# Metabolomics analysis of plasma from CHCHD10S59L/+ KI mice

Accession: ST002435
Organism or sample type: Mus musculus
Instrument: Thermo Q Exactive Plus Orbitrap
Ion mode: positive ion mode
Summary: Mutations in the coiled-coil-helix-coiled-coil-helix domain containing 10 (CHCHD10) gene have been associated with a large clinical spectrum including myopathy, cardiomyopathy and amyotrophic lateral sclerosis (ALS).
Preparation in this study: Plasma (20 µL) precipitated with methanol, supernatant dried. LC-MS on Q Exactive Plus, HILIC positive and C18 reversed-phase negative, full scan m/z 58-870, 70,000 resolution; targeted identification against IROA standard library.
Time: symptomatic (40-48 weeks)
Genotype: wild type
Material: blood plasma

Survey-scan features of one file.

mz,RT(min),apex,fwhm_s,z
808.234,0.96,3.8e6,4,1
738.155,0.97,3.1e6,4,1
668.077,0.98,4.3e6,4,1
293.212,1.11,1.6e7,3,1
311.223,1.11,6.2e6,4,1
295.228,1.11,1.2e7,3,1
277.217,1.11,1.0e7,3,-
698.611,1.11,9.4e6,3,1
696.596,1.11,5.9e6,3,1
319.228,1.11,5.3e6,4,1
736.590,1.11,4.6e6,3,1
768.580,1.11,4.6e6,3,1
663.573,1.11,4.5e6,3,1
693.548,1.11,3.0e6,3,1
738.605,1.12,3.4e6,4,1
301.217,1.12,2.8e6,4,1
677.553,1.12,2.7e6,3,1
369.353,1.13,1.5e8,5,1
383.332,1.13,2.9e7,6,1
367.337,1.13,2.0e7,5,1
333.207,1.13,7.6e6,4,1
351.218,1.13,7.3e6,4,1
317.212,1.13,4.5e6,7,1
315.196,1.13,3.7e6,4,1
663.456,1.13,3.6e6,3,1
161.133,1.13,3.4e6,7,1
719.563,1.13,3.0e6,3,1
615.370,1.13,2.8e6,3,1
752.584,1.13,2.2e6,4,1
335.223,1.13,4.9e6,8,-
754.600,1.13,4.5e6,4,1
349.202,1.13,3.1e6,10,-
654.334,1.14,3.1e7,3,1
637.307,1.14,2.1e7,3,1
527.338,1.15,3.6e6,3,1
429.374,1.17,9.8e6,4,1
176.107,1.17,5.0e6,3,1
383.234,1.17,3.8e6,2,-
147.081,1.17,9.5e6,4,1
319.191,1.17,4.7e6,3,1
189.113,1.18,2.4e7,5,1
149.096,1.18,1.8e7,3,1
335.186,1.18,3.4e6,4,1
133.101,1.18,4.7e7,3,1
530.349,1.18,1.2e7,2,1
270.171,1.18,8.4e6,2,1
467.281,1.18,5.4e6,3,1
424.365,1.18,2.6e6,2,-
485.291,1.19,3.5e8,3,1
502.317,1.19,1.9e8,3,1
337.202,1.19,4.5e7,3,1
303.233,1.19,6.4e6,3,1
351.181,1.19,6.3e6,3,1
252.160,1.19,5.3e6,2,1
256.155,1.19,3.2e6,3,-
217.123,1.19,3.1e6,3,1
638.517,1.19,3.0e6,2,1
238.144,1.19,2.9e6,2,-
127.076,1.19,2.6e6,3,-
353.197,1.19,1.4e7,4,1
116.053,1.19,4.2e6,2,-
483.276,1.19,2.8e6,5,-
325.238,1.19,2.8e6,2,1
413.245,1.19,2.8e6,3,1
235.133,1.19,2.7e6,3,1
297.243,1.19,2.5e6,3,-
307.227,1.19,2.5e6,2,-
368.390,1.19,2.4e6,2,-
340.358,1.19,2.9e6,2,-
338.343,1.20,7.1e7,3,1
173.133,1.20,6.9e6,3,-
421.318,1.20,2.3e6,3,-
226.181,1.20,3.1e7,3,1
228.196,1.20,2.8e7,3,1
401.343,1.20,1.8e7,3,1
244.191,1.20,1.4e7,3,1
312.327,1.20,1.3e7,3,1
81.071,1.20,5.0e6,2,-
410.401,1.20,3.4e6,3,-
211.170,1.20,3.1e6,3,-
298.311,1.20,2.4e6,2,-
393.287,1.21,6.3e7,3,1
376.260,1.21,6.3e7,3,1
310.311,1.21,1.3e7,3,1
209.154,1.21,9.2e6,3,1
208.170,1.21,6.2e6,3,-
117.070,1.21,5.6e6,1,-
191.143,1.21,5.5e6,3,1
163.148,1.21,5.0e6,4,-
501.286,1.21,4.9e6,5,-
193.159,1.21,4.5e6,3,-
619.615,1.21,4.3e6,2,1
175.148,1.21,3.5e6,5,1
564.556,1.21,2.5e7,3,-
198.186,1.21,9.8e6,4,-
181.159,1.21,2.6e6,4,-
424.380,1.21,2.5e6,3,1
214.181,1.21,2.4e6,3,-
284.295,1.22,1.7e8,3,1
565.567,1.22,8.9e6,2,1
398.243,1.22,3.5e6,2,-
200.165,1.22,1.1e7,3,-
83.086,1.22,4.4e6,2,-
131.086,1.22,3.7e6,5,-
468.391,1.22,2.6e6,3,-
163.112,1.22,2.5e6,3,-
240.233,1.22,2.4e6,4,-
181.123,1.22,2.4e6,3,-
100.076,1.22,2.4e6,2,-
282.280,1.23,2.6e9,3,1
265.253,1.23,7.1e7,3,1
247.243,1.23,1.9e7,3,1
67.055,1.23,1.8e7,2,1
352.322,1.23,7.9e6,3,1
123.117,1.23,7.6e6,4,-
165.128,1.23,7.2e6,3,1
212.201,1.23,5.5e6,3,-
184.170,1.23,4.7e6,5,-
226.217,1.23,4.1e6,3,-
352.248,1.23,4.0e6,4,-
69.071,1.23,3.9e6,4,-
128.107,1.23,3.2e6,4,-
97.065,1.23,3.2e6,4,-
192.139,1.23,3.2e6,4,-
59.037,1.23,2.3e6,3,-
177.164,1.23,2.1e6,3,-
155.107,1.23,9.3e7,3,1
153.091,1.23,6.7e7,3,1
563.553,1.23,6.2e7,3,-
142.123,1.23,4.9e7,3,1
118.066,1.23,2.8e7,3,1
171.102,1.23,2.1e7,3,1
611.538,1.23,1.4e7,3,1
95.086,1.23,1.4e7,3,1
81.071,1.23,1.4e7,2,1
119.086,1.23,1.2e7,2,1
117.070,1.23,1.1e7,1,1
111.081,1.23,9.3e6,3,-
91.055,1.23,8.0e6,5,1
561.537,1.23,7.5e6,3,1
97.102,1.23,6.7e6,4,-
193.123,1.23,6.5e6,3,-
158.118,1.23,4.8e6,4,-
79.055,1.23,4.6e6,3,-
216.160,1.23,4.0e6,3,-
115.055,1.23,3.2e6,3,-
336.327,1.23,2.9e6,3,-
72.045,1.23,2.6e6,2,-
172.134,1.23,2.6e8,3,1
170.118,1.23,1.5e8,3,1
109.102,1.23,1.3e8,3,1
188.129,1.23,1.1e8,3,1
135.081,1.23,6.3e7,3,1
125.097,1.23,3.7e7,3,1
107.086,1.23,3.0e7,3,1
173.118,1.23,2.4e7,3,1
659.523,1.23,2.2e7,3,1
152.107,1.23,2.0e7,3,1
182.154,1.23,1.8e7,3,1
537.537,1.23,1.6e7,3,1
93.071,1.23,1.1e7,3,1
114.092,1.23,6.8e6,3,-
127.112,1.23,3.9e6,3,-
609.521,1.23,2.6e6,2,1
211.157,1.23,2.6e6,3,-
83.050,1.23,2.2e6,2,-
256.264,1.24,4.6e8,3,1
387.194,1.24,1.8e7,3,1
137.096,1.24,1.2e7,3,1
210.149,1.24,9.2e6,3,1
105.071,1.24,8.3e6,8,1
147.117,1.24,7.1e6,4,1
415.213,1.24,6.1e6,3,1
198.149,1.24,5.6e6,3,-
297.290,1.24,3.7e6,3,-
501.325,1.24,3.2e6,3,-
375.323,1.24,3.1e6,3,-
141.091,1.24,2.9e6,2,-
143.107,1.24,2.7e6,2,-
139.112,1.24,2.6e6,2,-
270.280,1.24,2.5e6,3,-
716.452,1.24,2.2e6,2,-
117.070,1.24,1.1e7,1,1
284.259,1.24,4.6e6,5,-
121.102,1.24,4.5e6,6,-
160.134,1.24,2.7e6,3,-
326.306,1.24,2.4e6,4,-
350.328,1.25,2.2e6,2,-
280.264,1.25,2.6e8,6,1
245.227,1.25,1.2e7,5,1
324.291,1.25,6.4e6,3,1
263.238,1.26,3.9e7,6,1
339.302,1.26,2.0e7,3,1
156.139,1.26,9.9e6,5,-
281.248,1.26,6.7e6,3,-
169.123,1.26,5.2e6,4,-
235.091,1.26,2.8e6,3,-
414.323,1.26,2.7e6,4,-
298.275,1.26,1.3e8,3,1
228.233,1.26,2.4e7,3,1
139.112,1.26,3.0e6,5,-
333.301,1.26,2.9e6,3,-
296.259,1.27,9.6e8,3,1
279.233,1.27,7.9e7,3,1
318.241,1.27,1.2e7,3,1
233.227,1.27,8.9e6,3,1
251.238,1.27,7.3e6,3,1
208.134,1.27,6.5e6,3,-
299.260,1.27,3.4e6,4,1
200.201,1.27,1.3e7,3,1
261.222,1.27,1.3e7,4,1
243.211,1.27,3.6e6,4,1
320.257,1.27,3.1e6,3,-
277.101,1.28,1.7e7,3,1
377.327,1.28,6.3e6,3,1
270.244,1.28,2.2e7,3,1
341.317,1.28,6.9e6,3,1
342.265,1.28,2.3e6,3,-
310.239,1.29,1.0e8,4,1
292.228,1.29,7.0e7,3,1
435.396,1.29,4.6e7,3,1
278.249,1.29,3.6e7,4,1
293.212,1.29,1.7e7,4,1
394.354,1.29,1.1e7,3,1
380.338,1.29,3.8e6,3,-
363.312,1.29,2.8e6,3,1
146.060,1.29,2.2e6,3,-
254.212,1.29,8.0e6,3,1
458.349,1.30,9.0e6,2,1
483.381,1.30,2.9e6,2,1
272.259,1.30,2.6e6,3,-
332.221,1.30,2.3e6,4,-
251.103,1.30,1.5e7,3,1
409.380,1.30,1.0e7,3,1
275.202,1.30,5.5e6,4,1
433.380,1.30,3.3e6,3,1
211.170,1.30,2.8e6,3,-
251.140,1.30,2.6e6,2,-
228.196,1.31,2.7e7,3,1
312.254,1.31,2.6e7,7,1
254.249,1.31,6.4e6,4,1
242.212,1.31,4.9e6,3,-
240.196,1.31,3.8e6,3,-
193.159,1.31,3.8e6,3,1
175.149,1.31,3.6e6,3,-
295.228,1.31,3.5e6,3,-
355.297,1.31,3.0e6,3,1
294.244,1.31,1.2e8,6,1
314.270,1.31,2.4e7,3,1
277.217,1.31,1.4e7,6,-
244.228,1.31,2.5e6,3,-
196.170,1.31,2.2e6,7,-
276.233,1.31,1.5e7,3,1
438.380,1.31,1.3e7,3,1
347.223,1.31,3.4e6,3,1
259.206,1.31,2.2e6,4,-
357.312,1.32,3.0e6,3,1
315.135,1.32,2.8e6,4,-
334.236,1.32,2.5e6,4,1
144.139,1.32,7.7e6,2,1
214.181,1.32,6.3e6,3,1
245.150,1.33,9.3e6,2,1
393.195,1.33,9.0e6,3,1
326.234,1.33,5.6e6,4,1
244.191,1.33,5.4e6,2,1
328.249,1.33,4.4e6,5,1
449.375,1.33,3.9e6,3,1
159.117,1.33,2.4e6,3,-
226.181,1.33,1.8e7,2,1
424.365,1.33,6.1e6,2,1
254.095,1.33,5.0e6,2,1
200.165,1.34,4.5e7,2,1
212.165,1.34,3.4e7,3,1
183.139,1.34,8.3e6,2,1
149.133,1.34,5.9e6,3,1
316.286,1.34,5.9e6,2,1
177.128,1.34,3.1e6,3,-
324.218,1.34,2.8e6,5,1
306.207,1.34,2.7e6,4,1
251.086,1.34,2.3e6,4,-
502.375,1.34,9.3e6,2,1
138.128,1.34,2.5e6,2,-
183.150,1.34,2.4e6,2,-
195.138,1.35,6.9e6,3,1
439.391,1.35,2.9e6,2,1
186.149,1.35,2.1e7,2,1
165.128,1.35,1.4e7,2,1
123.117,1.35,5.4e6,2,1
169.123,1.35,4.3e6,2,-
145.102,1.35,3.2e6,2,-
151.112,1.35,2.8e6,7,-
198.149,1.35,6.4e7,2,1
210.149,1.35,4.3e7,2,1
228.160,1.35,3.6e7,2,1
182.154,1.35,3.4e7,2,1
202.144,1.35,2.1e7,2,1
135.117,1.35,1.8e7,2,1
147.117,1.35,1.5e7,2,1
181.123,1.35,1.4e7,2,1
199.145,1.35,1.1e7,2,1
163.112,1.35,5.3e6,2,1
181.026,1.35,4.7e6,2,-
153.128,1.35,4.4e6,2,1
268.228,1.35,3.0e6,3,1
216.160,1.36,6.9e6,2,1
152.144,1.36,4.1e6,2,1
170.154,1.36,3.5e6,2,1
250.142,1.36,2.6e6,2,-
258.171,1.36,2.5e6,2,-
168.139,1.36,2.4e6,3,-
482.407,1.36,8.7e6,2,1
196.134,1.36,2.7e6,4,-
194.115,1.37,7.2e6,2,1
207.160,1.37,5.6e6,2,1
91.055,1.37,4.8e6,1,-
191.107,1.37,2.8e6,3,-
330.265,1.37,2.2e6,4,1
226.144,1.37,6.5e6,3,1
468.391,1.37,3.5e6,2,1
172.134,1.38,6.7e8,2,1
109.102,1.38,2.9e8,2,1
155.107,1.38,2.7e8,2,1
173.118,1.38,5.8e7,2,1
67.055,1.38,3.3e7,2,1
137.096,1.38,2.5e7,2,1
119.086,1.38,2.0e7,3,1
174.055,1.38,1.6e7,2,1
81.071,1.38,8.6e6,3,1
184.134,1.38,7.9e6,2,1
127.112,1.38,7.5e6,2,-
111.081,1.38,5.9e6,2,-
93.071,1.38,5.2e6,2,1
83.086,1.38,4.5e6,3,-
71.050,1.38,3.6e6,3,-
85.066,1.38,2.5e6,5,-
118.066,1.38,2.3e7,3,1
171.150,1.38,1.8e7,2,-
154.123,1.38,1.0e7,2,1
546.402,1.38,5.4e6,2,1
530.316,1.39,6.9e6,2,1
526.433,1.39,4.0e6,2,1
570.459,1.39,2.4e6,2,1
746.547,1.39,2.4e6,3,2
170.118,1.39,4.2e8,3,1
188.129,1.39,7.7e7,3,1
142.123,1.39,7.3e7,2,1
124.113,1.39,6.2e7,2,1
107.086,1.39,2.4e7,2,1
153.091,1.39,2.3e7,3,1
152.107,1.39,2.2e7,3,1
135.081,1.39,1.7e7,2,1
381.312,1.39,7.2e6,2,1
297.255,1.39,6.8e6,2,1
117.070,1.39,5.6e6,3,1
100.113,1.39,2.4e6,2,-
158.118,1.39,5.4e7,3,1
95.086,1.39,4.2e7,3,1
353.281,1.39,2.5e7,2,1
365.281,1.39,2.3e7,2,1
125.097,1.39,2.3e7,3,1
351.265,1.39,5.2e6,2,1
171.102,1.39,3.9e6,2,-
590.428,1.39,3.9e6,2,1
79.055,1.39,3.6e6,3,-
123.081,1.39,3.4e6,3,-
97.102,1.39,3.3e6,2,-
262.217,1.39,2.9e6,3,-
512.417,1.39,2.7e6,2,-
159.102,1.39,2.6e6,4,-
634.453,1.39,2.4e6,2,1
367.297,1.39,2.2e6,2,1
141.091,1.40,2.5e7,3,1
339.265,1.40,1.6e7,2,1
210.111,1.40,8.2e6,6,-
272.202,1.40,3.7e6,3,1
325.250,1.40,5.6e8,3,1
308.223,1.40,2.1e7,3,1
290.212,1.40,1.1e7,3,1
273.186,1.40,4.8e6,3,1
291.196,1.40,4.6e6,2,1
341.245,1.41,1.9e7,4,1
81.071,1.41,4.2e6,5,-
347.232,1.41,3.2e7,4,1
240.079,1.41,7.7e6,3,1
363.205,1.41,4.6e6,3,1
223.053,1.41,3.5e6,2,-
339.229,1.43,1.5e7,13,1
311.234,1.43,8.5e7,4,1
333.216,1.43,6.1e6,5,1
156.102,1.44,4.9e6,7,1
146.060,1.44,3.9e6,6,1
294.207,1.44,3.2e6,4,1
144.102,1.44,2.4e6,6,1
67.055,1.44,2.6e6,2,-
397.271,1.45,2.5e6,13,-
97.102,1.48,3.5e6,8,-
327.229,1.49,9.2e6,11,-
161.137,1.49,4.0e6,8,-
143.107,1.50,9.2e6,8,-
160.134,1.50,4.7e7,8,-
